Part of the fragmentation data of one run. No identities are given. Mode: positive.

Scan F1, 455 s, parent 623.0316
125.9626|5 / 269.9213|6 / 289.9312|7 / 290.9142|5 / 331.9434|14 /
351.9510|10 / 353.9451|5 / 393.9624|24 / 413.9707|16 / 415.9651|15 /
455.9825|23 / 457.9766|7 / 475.9876|26 / 477.9840|37 / 540.0042|100 /
541.0057|8 / 558.0160|30 / 623.0317|76

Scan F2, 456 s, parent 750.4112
709.3826|100 / 710.3870|39 / 711.3843|52 / 712.3842|22 / 713.3841|4

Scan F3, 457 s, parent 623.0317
269.9223|5 / 287.9323|5 / 289.9292|8 / 290.9135|5 / 331.9447|13 /
351.9503|9 / 353.9457|5 / 393.9626|25 / 413.9700|17 / 415.9669|14 /
455.9828|21 / 457.9786|7 / 475.9895|21 / 477.9851|37 / 540.0045|100 /
541.0073|7 / 558.0166|31 / 623.0322|82

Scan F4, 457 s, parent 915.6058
299.2420|2 / 631.3373|2 / 645.3466|9 / 646.3636|2 / 673.3879|4 /
855.2119|3 / 856.1913|3 / 857.2245|3 / 915.6063|100

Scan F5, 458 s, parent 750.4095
194.9788|2 / 693.3510|2 / 709.3816|100 / 710.3861|52 / 711.3820|47 /
712.3834|24 / 713.3871|4

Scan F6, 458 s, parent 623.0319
269.9217|5 / 287.9336|5 / 289.9291|9 / 331.9424|14 / 351.9509|10 /
353.9464|6 / 373.9576|6 / 393.9628|25 / 413.9717|16 / 415.9655|13 /
455.9815|19 / 457.9783|8 / 475.9898|24 / 477.9845|37 / 540.0041|100 /
541.0061|10 / 558.0149|34 / 623.0314|88

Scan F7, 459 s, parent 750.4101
194.9808|4 / 709.3820|100 / 710.3845|51 / 711.3822|54 / 712.3882|19 /
713.3871|4

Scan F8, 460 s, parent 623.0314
269.9231|5 / 289.9306|8 / 291.9252|5 / 331.9437|13 / 351.9514|9 /
353.9467|6 / 373.9550|5 / 393.9626|25 / 413.9709|17 / 415.9660|15 /
455.9812|21 / 457.9784|6 / 475.9904|23 / 477.9855|42 / 540.0041|100 /
541.0063|10 / 558.0151|32 / 623.0314|76

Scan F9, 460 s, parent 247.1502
83.0235|3 / 107.0285|8 / 120.0503|7 / 124.0575|100 / 125.0587|5 /
148.0607|26 / 149.0597|3 / 154.0469|5 / 163.0708|2 / 165.0880|10 /
172.0865|3 / 189.0918|3 / 206.1196|2

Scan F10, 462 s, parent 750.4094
198.9543|2 / 693.3479|3 / 709.3829|100 / 710.3861|50 / 711.3824|54 /
712.3852|27 / 713.3795|3

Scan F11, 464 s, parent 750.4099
693.3483|3 / 709.3821|100 / 710.3883|44 / 711.3812|49 / 712.3857|25 /
713.3867|3

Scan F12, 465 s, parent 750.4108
124.0579|5 / 709.3826|100 / 710.3854|42 / 711.3802|53 / 712.3851|22 /
713.3830|4

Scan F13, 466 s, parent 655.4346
119.0558|2 / 137.0297|3 / 245.1205|2 / 283.2509|4 / 360.1820|2 /
417.2353|2 / 443.2874|5 / 445.2680|30 / 446.2656|9 / 460.2917|92 /
461.2926|32 / 462.2975|5 / 478.2971|3 / 495.2599|3 / 537.4862|3 /
559.4683|3 / 655.4333|100

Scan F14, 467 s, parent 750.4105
124.0576|6 / 693.3578|3 / 695.3530|2 / 709.3832|100 / 710.3871|51 /
711.3829|55 / 712.3854|27 / 713.4001|3

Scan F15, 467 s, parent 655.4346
228.1298|4 / 263.1238|4 / 283.2543|5 / 443.2904|5 / 445.2649|30 /
446.2701|12 / 460.2897|100 / 461.2947|36 / 462.3012|4 / 478.3048|7 /
655.4319|96

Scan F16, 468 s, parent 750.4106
124.0571|4 / 513.2556|3 / 693.3483|3 / 709.3831|100 / 710.3882|51 /
711.3826|55 / 712.3855|22 / 713.3793|4

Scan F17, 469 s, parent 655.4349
115.0562|7 / 283.2447|4 / 311.2807|6 / 417.2311|4 / 445.2658|31 /
446.2688|14 / 460.2884|92 / 461.2943|47 / 462.2963|7 / 537.4889|7 /
655.4358|100

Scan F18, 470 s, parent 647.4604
147.0904|8 / 161.1060|2 / 189.1447|3 / 235.0347|6 / 291.0998|11 /
347.1668|22 / 348.1708|6 / 385.2209|5 / 403.2408|6 / 441.2096|2 /
441.2872|20 / 442.2859|9 / 459.2919|2 / 591.3932|5 / 592.3953|4 /
608.4195|4 / 609.4201|2 / 647.4582|100

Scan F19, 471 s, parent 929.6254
355.0651|3 / 645.3477|7 / 646.3549|3 / 929.6230|100

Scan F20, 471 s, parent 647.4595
147.0915|10 / 189.1427|3 / 235.0354|2 / 291.1024|11 / 347.1675|18 /
348.1705|5 / 385.2222|4 / 403.2315|3 / 404.2426|2 / 441.2865|12 /
442.2918|7 / 479.2700|2 / 591.3974|5 / 592.3950|2 / 608.4249|6 /
609.4232|3 / 645.5347|2 / 647.4603|100

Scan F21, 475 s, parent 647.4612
147.0895|8 / 189.1428|5 / 291.1009|10 / 292.1004|3 / 347.1651|21 /
348.1713|4 / 385.2244|2 / 386.2202|2 / 403.2296|4 / 441.2880|20 /
442.2886|5 / 443.3026|2 / 591.3906|6 / 608.4230|9 / 609.4236|6 /
645.3574|2 / 645.5544|3 / 647.4592|100

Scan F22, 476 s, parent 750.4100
693.3517|3 / 709.3823|100 / 710.3865|48 / 711.3832|53 / 712.3852|20 /
713.3825|5

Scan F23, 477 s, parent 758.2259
167.0314|31 / 194.9834|22 / 225.0231|34 / 239.0774|25 / 281.0361|26 /
299.0486|100 / 300.0477|34 / 301.0424|22 / 341.0132|26 / 355.0618|45 /
356.0602|25 / 359.0198|41 / 360.0190|33 / 361.0174|17 / 415.0264|27 /
429.0815|24 / 503.1018|20 / 713.3876|21

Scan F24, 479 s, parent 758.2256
147.0374|17 / 149.0192|29 / 167.0305|23 / 194.9808|16 / 221.0652|20 /
225.0232|19 / 239.0786|32 / 281.0373|29 / 299.0482|100 / 300.0515|28 /
301.0454|19 / 341.0072|21 / 355.0611|37 / 357.0586|16 / 359.0194|51 /
360.0203|16 / 415.0289|30 / 429.0860|40

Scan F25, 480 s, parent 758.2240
147.0374|16 / 149.0198|32 / 167.0323|33 / 221.0637|25 / 225.0251|28 /
239.0797|55 / 281.0379|37 / 282.0338|16 / 299.0485|100 / 300.0511|35 /
344.9658|24 / 355.0603|57 / 359.0164|77 / 360.0203|31 / 415.0321|43 /
416.0296|29 / 429.0832|28 / 503.1064|26

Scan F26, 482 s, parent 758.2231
149.0181|32 / 167.0304|34 / 194.9845|18 / 225.0247|28 / 239.0764|47 /
281.0375|35 / 299.0489|100 / 300.0494|39 / 301.0467|14 / 355.0593|37 /
356.0587|16 / 359.0202|71 / 360.0172|19 / 361.0216|14 / 415.0308|28 /
429.0841|30 / 504.1049|15 / 713.3890|15

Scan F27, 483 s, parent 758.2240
149.0195|22 / 167.0319|27 / 221.0657|19 / 225.0238|22 / 239.0778|39 /
240.0815|17 / 281.0370|22 / 299.0492|100 / 300.0490|30 / 301.0448|17 /
341.0117|17 / 355.0605|39 / 356.0633|18 / 359.0183|61 / 360.0196|20 /
415.0306|31 / 429.0818|25 / 503.1020|27

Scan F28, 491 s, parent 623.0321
269.9220|7 / 287.9346|5 / 289.9301|7 / 331.9429|11 / 351.9496|8 /
391.9690|5 / 393.9628|21 / 395.9625|5 / 413.9709|13 / 415.9652|12 /
455.9813|16 / 457.9802|7 / 475.9873|23 / 477.9853|34 / 540.0038|100 /
541.0027|8 / 558.0168|31 / 623.0324|89

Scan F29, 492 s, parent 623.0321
125.9617|5 / 269.9207|6 / 287.9347|6 / 289.9297|8 / 329.9480|5 /
331.9432|16 / 351.9500|9 / 393.9630|23 / 413.9688|16 / 415.9656|12 /
455.9830|21 / 457.9769|7 / 475.9896|22 / 477.9851|44 / 540.0039|100 /
541.0094|11 / 558.0145|40 / 623.0316|84

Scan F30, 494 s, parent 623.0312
269.9230|5 / 274.9188|5 / 289.9303|8 / 331.9432|11 / 351.9506|10 /
353.9450|6 / 373.9537|5 / 393.9620|22 / 413.9701|16 / 415.9652|12 /
455.9822|22 / 457.9795|8 / 475.9894|19 / 477.9846|35 / 540.0034|100 /
541.0067|9 / 558.0148|33 / 623.0325|71

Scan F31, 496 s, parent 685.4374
685.4381|100

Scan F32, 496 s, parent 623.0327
269.9226|5 / 289.9294|5 / 290.9140|6 / 311.9358|5 / 331.9440|13 /
351.9490|6 / 353.9464|5 / 393.9616|22 / 413.9700|11 / 415.9665|14 /
455.9823|23 / 457.9811|6 / 475.9908|22 / 477.9852|33 / 540.0042|100 /
541.0032|12 / 558.0141|34 / 623.0315|90

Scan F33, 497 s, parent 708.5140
158.9422|3 / 196.9682|3 / 383.1375|3 / 423.1841|4 / 439.1998|16 /
495.2622|95 / 496.2638|29 / 497.2712|7 / 551.3251|100 / 552.3298|44 /
553.3311|10 / 607.3904|81 / 608.3938|43 / 609.3976|11 / 663.4547|59 /
664.4590|44 / 665.4723|6

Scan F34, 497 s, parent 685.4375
685.4370|100

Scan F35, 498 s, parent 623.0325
269.9211|4 / 287.9351|4 / 289.9277|4 / 291.9234|4 / 311.9353|5 /
331.9437|12 / 351.9518|11 / 393.9647|24 / 413.9707|11 / 415.9644|14 /
455.9829|18 / 457.9737|7 / 475.9896|20 / 477.9841|39 / 540.0040|100 /
541.0063|6 / 558.0151|34 / 623.0317|87

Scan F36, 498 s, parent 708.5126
196.9736|3 / 383.1283|3 / 439.1968|17 / 440.2061|4 / 495.2638|97 /
496.2640|34 / 497.2659|7 / 551.3264|100 / 552.3292|42 / 553.3323|9 /
554.3349|2 / 607.3891|85 / 608.3942|37 / 609.3961|7 / 663.4542|71 /
664.4572|39 / 665.4597|8

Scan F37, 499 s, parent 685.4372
685.4371|100

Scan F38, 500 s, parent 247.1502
83.0254|6 / 98.0265|2 / 107.0280|7 / 124.0578|100 / 125.0599|5 /
148.0606|18 / 154.0492|3 / 165.0871|11 / 172.0890|2 / 189.0907|2

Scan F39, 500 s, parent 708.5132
439.1985|18 / 440.2034|5 / 495.2610|79 / 496.2679|22 / 497.2693|5 /
551.3270|100 / 552.3292|35 / 553.3334|4 / 607.3906|81 / 608.3942|32 /
609.4028|6 / 663.4523|64 / 664.4604|30 / 665.4612|5

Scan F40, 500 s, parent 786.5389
105.0376|75 / 106.0406|10 / 122.0671|66 / 123.0699|9 / 124.0572|100 /
125.0597|8 / 439.2000|8 / 495.2618|54 / 496.2669|15 / 551.3268|73 /
552.3311|31 / 553.3380|5 / 607.3906|78 / 608.3936|38 / 609.4005|7 /
663.4528|50 / 664.4599|34 / 665.4633|5

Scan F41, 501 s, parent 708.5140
383.1320|8 / 439.1971|18 / 440.2025|4 / 495.2633|100 / 496.2666|26 /
497.2687|4 / 551.3267|97 / 552.3298|41 / 553.3301|8 / 607.3898|87 /
608.3936|40 / 609.3972|7 / 663.4542|52 / 664.4563|28 / 665.4616|7

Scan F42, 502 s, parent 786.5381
105.0379|59 / 106.0409|3 / 122.0669|58 / 123.0691|10 / 124.0576|100 /
125.0585|6 / 439.1978|9 / 495.2616|52 / 496.2663|15 / 551.3283|69 /
552.3320|23 / 553.3321|4 / 607.3903|63 / 608.3916|25 / 609.4017|5 /
663.4540|44 / 664.4586|23 / 665.4640|5

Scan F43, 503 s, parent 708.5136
383.1327|2 / 439.1987|17 / 440.2008|4 / 495.2634|90 / 496.2666|28 /
497.2703|6 / 551.3271|100 / 552.3317|35 / 553.3379|8 / 607.3911|86 /
608.3958|35 / 609.3993|6 / 663.4560|50 / 664.4579|35 / 665.4578|7

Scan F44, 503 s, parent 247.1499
83.0218|4 / 107.0281|8 / 124.0573|100 / 125.0594|11 / 148.0607|24 /
154.0490|4 / 165.0895|5

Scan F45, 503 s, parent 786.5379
105.0375|56 / 106.0403|6 / 122.0664|67 / 123.0682|6 / 124.0573|100 /
125.0584|13 / 439.1996|8 / 495.2620|55 / 496.2669|15 / 551.3264|66 /
552.3295|23 / 553.3337|8 / 607.3902|63 / 608.3943|35 / 609.4008|7 /
663.4556|40 / 664.4587|21 / 665.4671|5

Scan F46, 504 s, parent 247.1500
83.0236|4 / 107.0290|10 / 124.0574|100 / 125.0595|11 / 148.0617|21 /
165.0901|7

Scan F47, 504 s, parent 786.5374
105.0373|49 / 106.0410|5 / 122.0666|42 / 123.0674|5 / 124.0572|100 /
125.0601|9 / 439.1954|5 / 495.2625|41 / 496.2646|15 / 497.2663|3 /
551.3273|59 / 552.3263|23 / 607.3894|55 / 608.3951|27 / 609.3964|4 /
663.4544|36 / 664.4567|16 / 665.4572|4

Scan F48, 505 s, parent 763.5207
101.0375|100 / 102.0393|7 / 102.0945|16 / 439.2016|5 / 495.2649|17 /
496.2706|8 / 497.2652|5 / 551.3297|18 / 552.3250|6 / 607.3853|12 /
608.3924|8 / 663.4595|13 / 664.4558|6

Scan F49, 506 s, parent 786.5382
105.0379|36 / 122.0666|41 / 123.0672|4 / 124.0573|100 / 125.0606|7 /
439.1991|11 / 440.2050|3 / 495.2624|48 / 496.2683|14 / 551.3275|58 /
552.3309|22 / 553.3290|4 / 607.3906|58 / 608.3929|26 / 609.3979|4 /
663.4553|37 / 664.4586|19 / 665.4548|3

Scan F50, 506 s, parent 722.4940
495.2633|10 / 496.2645|3 / 551.3264|11 / 552.3293|4 / 607.3922|8 /
608.3934|3 / 663.4559|4 / 664.4575|3 / 685.4375|100 / 686.4409|34 /
687.4434|2

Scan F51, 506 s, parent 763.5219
101.0380|100 / 102.0409|6 / 102.0943|11 / 439.1918|3 / 495.2593|13 /
496.2699|4 / 551.3244|11 / 552.3277|10 / 607.3966|17 / 608.3913|4 /
663.4548|13 / 664.3167|3 / 664.4655|6 / 665.4583|3

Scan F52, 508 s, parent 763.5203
101.0381|100 / 102.0415|7 / 102.0936|3 / 194.9812|4 / 495.2632|17 /
496.2595|8 / 551.3325|12 / 552.3282|4 / 607.3928|10 / 608.3976|7 /
663.4631|13 / 664.4512|5

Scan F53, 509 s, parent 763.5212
59.0199|3 / 101.0377|100 / 102.0407|7 / 102.0956|5 / 194.9827|4 /
198.9534|3 / 495.2631|12 / 496.2611|3 / 551.3267|19 / 552.3385|3 /
607.3958|15 / 608.3889|6 / 663.4503|10 / 664.4497|4

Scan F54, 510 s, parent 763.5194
101.0386|100 / 102.0407|11 / 102.0946|13 / 495.2650|16 / 496.2652|4 /
551.3275|17 / 552.3356|8 / 607.3908|20 / 608.3956|8 / 663.4551|8 /
664.4514|7

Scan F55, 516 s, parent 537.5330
90.9419|4 / 123.0100|2 / 158.9373|4 / 196.9735|3 / 256.2456|3 /
281.2813|13 / 282.2664|100 / 283.2687|28 / 284.2724|4 / 299.2941|16 /
300.2929|4 / 311.2795|3

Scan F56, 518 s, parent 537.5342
90.9432|3 / 158.9365|4 / 256.2480|4 / 281.2800|17 / 282.2658|100 /
283.2692|23 / 284.2739|3 / 299.2930|14 / 300.2939|2 / 311.2839|2

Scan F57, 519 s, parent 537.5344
254.2328|2 / 256.2475|3 / 281.2808|17 / 282.2653|100 / 283.2685|25 /
284.2737|5 / 299.2909|15 / 300.2952|6 / 310.3002|2

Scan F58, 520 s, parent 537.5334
281.2802|14 / 282.2651|100 / 283.2682|21 / 284.2752|2 / 299.2930|16 /
300.2965|5 / 537.5308|2

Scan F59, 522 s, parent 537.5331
158.9385|3 / 256.2456|3 / 281.2818|18 / 282.2650|100 / 283.2680|26 /
284.2735|5 / 299.2931|23 / 300.2944|3

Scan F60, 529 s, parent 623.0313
287.9292|5 / 289.9295|7 / 291.9275|5 / 331.9427|14 / 351.9514|9 /
352.9375|7 / 393.9598|30 / 413.9700|16 / 415.9633|16 / 455.9825|24 /
457.9789|9 / 475.9909|22 / 477.9851|37 / 540.0048|94 / 541.0109|10 /
558.0152|25 / 559.0234|6 / 623.0331|100

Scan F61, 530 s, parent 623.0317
267.9235|5 / 274.9153|7 / 289.9327|6 / 290.9109|8 / 331.9454|16 /
351.9457|8 / 373.9597|6 / 393.9620|23 / 413.9716|16 / 415.9648|17 /
455.9858|22 / 457.9751|6 / 475.9897|16 / 477.9859|34 / 540.0050|100 /
541.0068|15 / 558.0107|34 / 623.0299|96

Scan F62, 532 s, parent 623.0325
204.9551|9 / 267.9282|6 / 289.9283|9 / 331.9442|13 / 351.9530|8 /
393.9626|24 / 395.9574|9 / 411.9778|6 / 413.9695|15 / 415.9661|17 /
455.9826|24 / 457.9745|9 / 475.9877|21 / 477.9849|42 / 540.0039|100 /
541.0044|13 / 558.0128|38 / 623.0322|79

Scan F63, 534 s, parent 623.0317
289.9308|11 / 331.9430|17 / 351.9504|7 / 353.9477|6 / 373.9555|7 /
393.9616|22 / 395.9597|6 / 413.9686|17 / 415.9698|8 / 455.9831|17 /
457.9763|9 / 475.9866|16 / 477.9859|36 / 478.9944|6 / 540.0042|100 /
541.0084|8 / 558.0155|33 / 623.0304|68

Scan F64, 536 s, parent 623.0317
269.9219|9 / 287.9392|8 / 289.9319|8 / 290.9128|7 / 291.9266|8 /
331.9449|12 / 351.9512|8 / 393.9625|20 / 413.9743|17 / 415.9666|12 /
455.9826|23 / 457.9804|10 / 475.9887|33 / 477.9869|41 / 540.0036|99 /
541.0035|11 / 558.0144|35 / 623.0308|100

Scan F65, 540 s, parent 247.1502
83.0241|3 / 107.0281|7 / 124.0572|100 / 125.0588|9 / 148.0605|24 /
149.0614|3 / 165.0895|10 / 189.0903|3

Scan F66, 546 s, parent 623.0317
245.9208|5 / 269.9222|6 / 289.9310|11 / 290.9155|6 / 331.9415|15 /
351.9493|8 / 393.9612|27 / 413.9684|14 / 415.9663|16 / 455.9811|20 /
457.9805|7 / 475.9879|22 / 477.9864|40 / 540.0035|100 / 541.0066|7 /
558.0143|32 / 559.0209|6 / 623.0300|71

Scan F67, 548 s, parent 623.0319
287.9330|6 / 289.9293|9 / 309.9406|5 / 329.9516|5 / 331.9438|11 /
351.9521|10 / 353.9490|6 / 393.9647|25 / 413.9726|16 / 415.9672|15 /
455.9833|20 / 457.9778|5 / 475.9909|25 / 477.9845|45 / 540.0033|100 /
541.0073|10 / 558.0153|34 / 623.0309|74

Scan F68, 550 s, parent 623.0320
269.9218|7 / 289.9284|8 / 311.9348|5 / 331.9415|12 / 351.9482|11 /
353.9460|7 / 393.9645|23 / 395.9580|6 / 413.9710|15 / 415.9656|13 /
455.9825|20 / 457.9790|7 / 475.9892|29 / 477.9859|37 / 540.0042|100 /
541.0072|12 / 558.0137|35 / 623.0312|81

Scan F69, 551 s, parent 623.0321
269.9224|5 / 287.9344|6 / 289.9313|7 / 311.9383|5 / 331.9430|14 /
351.9515|9 / 353.9477|6 / 393.9639|25 / 413.9698|12 / 415.9661|16 /
455.9826|23 / 457.9782|7 / 475.9892|21 / 477.9844|37 / 540.0049|100 /
541.0079|9 / 558.0153|32 / 623.0320|73

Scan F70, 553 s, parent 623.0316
125.9629|6 / 289.9279|8 / 291.9258|5 / 331.9421|11 / 333.9377|5 /
351.9456|6 / 393.9633|22 / 413.9705|18 / 415.9627|13 / 455.9829|22 /
457.9771|6 / 475.9889|21 / 477.9850|41 / 478.9810|5 / 540.0043|100 /
541.0035|11 / 558.0146|30 / 623.0319|90

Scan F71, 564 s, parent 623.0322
269.9208|6 / 289.9294|8 / 291.9261|5 / 311.9352|5 / 331.9431|13 /
351.9510|9 / 373.9571|5 / 393.9632|24 / 413.9692|15 / 415.9660|15 /
455.9814|19 / 457.9767|7 / 475.9896|28 / 477.9852|39 / 540.0036|100 /
541.0051|9 / 558.0141|34 / 623.0314|77

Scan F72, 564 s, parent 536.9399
70.0267|21 / 84.0460|14 / 120.0505|16 / 129.0731|28 / 136.0481|12 /
166.0629|15 / 169.1095|25 / 197.1078|17 / 215.1002|8 / 217.1144|21 /
226.1371|19 / 240.1160|14 / 245.1123|11 / 263.1235|100 / 264.1267|17 /
326.1582|17 / 389.1762|18 / 511.2534|8

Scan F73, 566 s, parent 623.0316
289.9302|7 / 290.9148|5 / 291.9259|5 / 331.9413|12 / 351.9507|9 /
353.9472|5 / 393.9622|24 / 395.9609|5 / 413.9703|14 / 415.9653|14 /
455.9827|23 / 457.9796|7 / 475.9883|22 / 477.9856|39 / 540.0035|100 /
541.0066|9 / 558.0148|32 / 623.0320|82

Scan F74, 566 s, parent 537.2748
70.0254|25 / 84.0450|14 / 120.0516|11 / 129.0733|29 / 136.0480|13 /
166.0618|14 / 169.1088|35 / 181.0751|9 / 197.1082|25 / 209.0732|7 /
217.1154|13 / 226.1367|23 / 240.1180|17 / 245.1082|7 / 263.1234|100 /
264.1283|20 / 326.1592|14 / 389.1787|13

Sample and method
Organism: Staphylococcus sp.
Acquired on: impact HD
Sample: medium: TSB; setting: human skin isolate; extract: SPE HLB, 100% MeOH elution; material: culture extract of skin isolate
Title: Human Skin Microbiome Isolates
